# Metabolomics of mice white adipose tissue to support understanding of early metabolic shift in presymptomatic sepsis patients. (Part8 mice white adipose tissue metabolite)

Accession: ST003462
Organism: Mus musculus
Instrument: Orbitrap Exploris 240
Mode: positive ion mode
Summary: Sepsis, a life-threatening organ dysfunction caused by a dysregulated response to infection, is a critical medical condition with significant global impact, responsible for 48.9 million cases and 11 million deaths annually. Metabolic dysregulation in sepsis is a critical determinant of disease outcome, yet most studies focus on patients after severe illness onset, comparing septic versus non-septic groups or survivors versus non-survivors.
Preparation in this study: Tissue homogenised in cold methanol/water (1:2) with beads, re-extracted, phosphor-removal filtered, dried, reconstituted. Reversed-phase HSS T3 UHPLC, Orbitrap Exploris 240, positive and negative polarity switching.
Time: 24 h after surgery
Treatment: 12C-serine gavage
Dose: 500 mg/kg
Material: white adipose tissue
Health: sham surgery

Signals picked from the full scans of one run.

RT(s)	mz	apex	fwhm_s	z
787	103.075	6.0e4	5	-
787	193.159	5.8e4	21	-
787	202.144	5.2e4	5	-
787	540.447	2.7e5	7	1
787	716.553	1.2e5	9	-
787	631.392	6.9e4	6	-
787	119.086	6.4e4	23	-
787	246.862	6.2e4	7	-
787	511.328	5.7e4	7	-
788	197.154	7.7e4	84	-
788	579.362	7.2e4	6	-
788	238.099	7.0e4	62	-
789	672.525	1.4e5	10	1
789	518.812	7.9e4	7	-
789	429.369	7.2e4	5	-
789	337.272	6.9e4	10	-
789	233.175	7.8e4	20	-
789	225.185	7.0e4	48	-
789	141.001	6.5e4	16	-
789	477.802	6.4e4	4	-
789	556.442	5.7e4	12	-
790	139.075	8.5e4	95	-
790	319.284	6.4e4	15	-
790	455.288	6.4e4	7	-
790	522.597	6.3e4	16	-
791	496.421	2.5e5	7	-
791	431.777	7.8e4	33	-
791	136.990	7.7e4	7	-
791	601.374	7.6e4	14	-
791	331.889	7.2e4	44	-
791	565.855	7.1e4	15	-
791	350.326	6.5e4	7	-
791	85.101	6.3e4	10	-
791	187.096	5.9e4	9	-
791	206.988	8.4e4	20	-
791	489.315	6.5e4	9	-
791	168.102	6.2e4	5	-
791	513.416	5.3e4	5	-
792	347.125	6.2e4	13	-
792	287.269	5.9e4	8	-
793	570.458	7.8e4	15	-
793	187.133	7.2e4	39	-
793	434.852	6.3e4	11	-
793	221.154	6.0e4	5	-
793	129.048	5.9e4	8	-
793	174.992	5.8e4	9	-
793	237.221	5.5e4	7	-
793	716.437	6.7e4	19	-
793	614.484	6.1e4	7	-
794	628.499	1.8e5	11	1
794	445.288	8.6e4	8	-
794	495.224	7.8e4	55	-
794	230.890	7.7e4	57	-
794	369.240	7.6e4	23	-
794	154.123	7.4e4	22	-
794	511.328	7.2e4	6	-
794	199.133	5.8e4	18	-
794	207.138	5.5e4	6	-
795	595.371	6.6e4	7	-
795	246.243	6.3e4	8	-
796	109.065	9.3e4	153	-
796	585.477	9.2e4	9	-
796	67.054	6.8e4	5	-
796	225.110	5.2e4	9	-
797	521.773	8.0e4	33	-
797	380.337	7.2e4	23	-
797	185.154	6.7e4	35	-
797	315.253	6.0e4	3	-
797	256.300	5.1e4	3	-
797	199.126	8.2e4	45	-
797	489.314	7.0e4	4	-
797	153.127	6.8e4	4	-
797	192.008	6.5e4	24	-
798	719.703	1.2e5	97	-
798	541.450	8.3e4	9	-
798	528.768	7.5e4	34	-
798	609.881	6.9e4	6	-
798	168.102	6.8e4	7	-
798	573.358	6.1e4	8	-
798	88.087	5.4e4	5	-
798	744.453	5.4e4	8	-
798	584.473	2.9e5	9	-
798	158.962	7.3e4	16	-
798	470.812	7.0e4	35	-
798	469.329	6.9e4	7	-
798	513.416	6.7e4	5	-
798	337.932	6.5e4	8	-
798	239.200	5.8e4	7	-
799	543.842	1.0e5	39	-
799	555.353	7.7e4	5	-
799	656.494	7.6e4	6	-
799	760.584	7.4e4	7	-
799	142.123	6.8e4	17	-
799	440.268	6.5e4	22	-
799	215.126	5.6e4	5	-
799	282.204	5.3e4	4	-
800	121.954	6.7e4	25	-
800	336.326	5.7e4	14	-
800	540.447	3.1e5	11	-
800	503.799	8.7e4	39	-
